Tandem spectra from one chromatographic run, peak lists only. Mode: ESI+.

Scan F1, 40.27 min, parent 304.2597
mz         height
304.2607   100
254.2179   1

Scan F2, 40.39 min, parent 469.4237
mz         height
469.4260   100
413.0536   56
392.7952   42
333.9149   55
329.1716   73
308.7774   38
276.9695   36
227.0426   36
128.9540   47
102.9717   34
97.1004    46

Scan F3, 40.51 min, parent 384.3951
mz         height
367.3622   81
366.3440   100
356.3867   9
338.4014   14
337.2723   29
328.1681   9
326.2094   18
325.3477   9
324.2851   16
310.3115   13
257.2581   10
252.1475   8
211.1433   14
197.2156   10
175.1116   30
135.0837   8
129.0424   10
103.0591   32

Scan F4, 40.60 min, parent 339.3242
mz         height
339.3219   100
285.2785   82
267.2679   17
265.2525   5
249.2572   4
247.2418   4
163.1480   3
153.1274   3
151.1480   3
149.1324   5
137.1323   6
135.1167   6
123.1166   11
121.1011   6
111.1165   9
109.1009   17
97.1008    14
95.0852    22

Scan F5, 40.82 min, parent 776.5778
mz         height
759.5520   4
758.6488   57
614.5247   4
591.6342   14
577.7307   12
184.0071   100

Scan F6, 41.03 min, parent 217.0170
mz         height
199.0807   78
198.1801   13
189.1909   9
175.9637   22
175.0447   14
173.0338   47
161.1343   14
158.0391   14
157.0590   100
156.1442   8
155.0108   53
147.0741   13
128.8950   5
115.0175   5
114.1034   7
111.0645   5

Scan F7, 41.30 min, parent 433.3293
mz         height
416.3511   4
415.3386   7
322.9129   5
320.9240   5
307.1460   55
293.1180   86
289.0545   86
275.0637   99
166.9931   7
148.9516   14
141.0236   96
127.0039   100
99.0281    23
85.0480    68
83.0013    6

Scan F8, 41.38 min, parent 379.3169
mz         height
370.7326   10
362.2812   13
361.2817   100
349.4037   7
344.3488   6
343.3898   15
323.2050   9
321.2584   4
320.3071   7
319.1949   6
301.2417   5
239.1867   5
223.1602   5
193.2026   4
183.1470   5
151.0255   5
137.1264   4
123.1056   5

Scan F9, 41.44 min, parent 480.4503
mz         height
471.8270   20
463.4512   100
462.4420   74
461.7456   26
445.4937   12
444.4192   13
438.4704   13
437.1505   12
435.4080   35
434.3500   17
423.2692   10
422.3536   15
421.3751   18
420.3981   34
395.1506   9
383.3076   9
339.2927   10
265.2702   12

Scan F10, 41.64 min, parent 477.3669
mz         height
467.9370   5
460.3759   31
459.4474   100
445.4857   5
442.3241   5
441.4011   4
435.4696   4
431.4830   3
423.4949   4
421.3923   5
419.3750   13
418.1795   5
417.3867   14
405.3571   6
391.6724   3
337.2444   5
261.2272   4

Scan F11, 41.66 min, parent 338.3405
mz         height
338.3362   100
321.2549   63
320.2696   6
303.2597   29
296.2939   3
294.1516   3
282.2905   4
278.1594   3
268.1894   8
265.1966   3
254.2186   5
240.0716   9
226.2352   5
212.1486   6
198.1196   4
149.0848   4
139.1248   2
95.0574    4

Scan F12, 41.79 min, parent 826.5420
mz         height
739.4125   4
627.5297   12
608.3319   6
605.5485   8
341.3040   4
222.0134   29
189.2156   3
184.0730   100
120.9665   5

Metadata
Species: Homo sapiens
MS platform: LTQ Orbitrap Velos
Run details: material: Calu-3 2B4 cells; time: 3 hours; method: lipidomics, positive mode; treatment: MERS-CoV delta4b mutant infection
Data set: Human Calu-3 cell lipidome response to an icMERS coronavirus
